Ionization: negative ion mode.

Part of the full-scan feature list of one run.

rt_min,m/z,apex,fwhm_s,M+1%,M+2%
10.79,199.805,1.7e1,6,-,-
10.79,162.982,1.3e1,9,-,-
10.79,161.870,1.2e1,4,-,-
10.79,174.833,6.8e0,5,-,-
10.80,127.869,2.6e1,10,-,-
10.80,100.933,2.5e1,3,-,-
10.80,134.893,2.4e1,6,-,-
10.80,183.017,1.1e1,7,-,-
10.80,155.868,9.6e0,4,-,-
10.80,151.870,9.2e0,5,-,-
10.80,177.845,7.1e0,5,-,-
10.80,144.912,5.1e0,4,-,-
10.81,162.837,2.5e1,10,-,-
10.81,205.839,1.3e1,6,-,-
10.81,199.851,1.0e1,8,-,-
10.82,129.869,4.1e0,3,-,-
10.83,117.930,2.6e1,4,-,-
10.83,170.837,2.2e1,5,-,-
10.83,207.833,1.5e1,14,-,-
10.83,122.891,6.1e0,3,-,-
10.84,145.930,8.1e0,4,-,-
10.86,405.267,2.7e1,5,-,-
10.86,161.865,1.7e1,5,-,-
10.87,123.905,8.1e0,3,-,-
10.90,114.933,1.3e1,6,-,-
10.90,118.991,1.1e1,4,-,-
10.91,100.931,2.3e1,7,-,-
10.91,125.928,1.3e1,6,-,-
10.91,124.888,4.1e0,4,-,-
10.92,197.804,3.5e1,4,-,-
10.92,265.142,1.6e1,7,-,-
10.92,207.837,1.0e1,3,-,-
10.92,144.921,8.8e0,4,-,-
10.93,198.850,4.1e0,5,-,-
10.93,137.007,3.4e1,31,-,-
10.93,297.154,8.3e0,4,-,-
10.94,134.986,1.3e1,7,-,-
10.95,195.810,2.6e1,7,-,-
10.95,199.806,2.5e1,7,-,-
10.95,126.878,5.1e0,6,-,-
